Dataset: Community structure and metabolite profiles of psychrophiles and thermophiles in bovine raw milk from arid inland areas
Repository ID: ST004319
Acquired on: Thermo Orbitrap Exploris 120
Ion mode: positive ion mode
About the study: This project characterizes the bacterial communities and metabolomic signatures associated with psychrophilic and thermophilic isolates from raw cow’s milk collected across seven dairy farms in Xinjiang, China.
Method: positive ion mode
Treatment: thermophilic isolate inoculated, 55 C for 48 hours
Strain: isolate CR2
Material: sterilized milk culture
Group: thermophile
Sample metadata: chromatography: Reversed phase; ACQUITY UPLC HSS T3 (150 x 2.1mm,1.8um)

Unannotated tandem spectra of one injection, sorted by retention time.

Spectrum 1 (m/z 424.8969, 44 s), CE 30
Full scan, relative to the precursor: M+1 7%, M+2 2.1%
(90.977, 100) / (106.951, 8) / (220.935, 84) / (288.922, 12)

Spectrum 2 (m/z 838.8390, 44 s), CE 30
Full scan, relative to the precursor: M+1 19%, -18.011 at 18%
(90.977, 4) / (158.965, 11) / (226.952, 100) / (242.928, 2) / (294.939, 4) / (362.926, 13) / (430.913, 3)

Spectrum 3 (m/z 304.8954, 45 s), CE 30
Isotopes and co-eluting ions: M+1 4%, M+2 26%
(90.977, 100) / (106.951, 7) / (226.896, 4)

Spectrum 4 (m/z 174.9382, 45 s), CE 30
(40.871, 90) / (41.212, 83) / (46.070, 94) / (49.548, 91) / (50.065, 98) / (136.803, 100) / (141.444, 100)

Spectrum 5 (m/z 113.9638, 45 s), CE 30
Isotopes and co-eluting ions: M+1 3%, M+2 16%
(44.050, 4) / (72.937, 100) / (90.001, 7) / (90.948, 34) / (91.001, 3) / (95.060, 4) / (99.006, 4) / (108.958, 3) / (113.964, 41)

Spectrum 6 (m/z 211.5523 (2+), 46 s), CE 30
(73.029, 100) / (85.029, 82) / (97.029, 34) / (146.023, 39) / (158.997, 93) / (161.028, 46) / (177.007, 46) / (191.039, 44) / (200.044, 45) / (219.018, 33)

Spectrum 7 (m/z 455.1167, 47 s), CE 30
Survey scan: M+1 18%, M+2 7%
(173.961, 50) / (197.961, 55) / (199.978, 19) / (203.972, 52) / (215.973, 17) / (233.983, 16) / (275.993, 99) / (277.002, 51) / (294.000, 21) / (455.118, 100)

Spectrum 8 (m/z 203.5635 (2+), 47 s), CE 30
(73.029, 100) / (85.028, 49) / (97.028, 28) / (143.019, 84) / (153.039, 28) / (155.019, 25) / (161.029, 35) / (173.030, 26) / (185.030, 27) / (192.056, 47)

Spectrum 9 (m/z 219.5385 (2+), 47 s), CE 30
(61.029, 20) / (69.034, 22) / (73.029, 40) / (85.028, 84) / (97.028, 29) / (127.039, 25) / (174.969, 100) / (176.969, 36) / (186.969, 15) / (234.990, 15)

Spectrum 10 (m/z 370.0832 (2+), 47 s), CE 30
(85.028, 86) / (97.028, 27) / (127.039, 26) / (145.050, 18) / (191.039, 38) / (200.044, 23) / (234.990, 15) / (277.001, 100) / (279.003, 15) / (397.043, 31)

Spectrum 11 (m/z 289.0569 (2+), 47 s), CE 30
(73.028, 26) / (85.028, 100) / (97.028, 34) / (127.039, 36) / (174.969, 44) / (186.969, 30) / (191.039, 76) / (200.045, 43) / (234.990, 43) / (277.001, 29)

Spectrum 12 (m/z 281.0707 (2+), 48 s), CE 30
(73.029, 49) / (85.028, 88) / (158.997, 42) / (174.969, 35) / (182.034, 53) / (186.969, 46) / (191.039, 100) / (200.044, 47) / (219.018, 59) / (234.990, 37)
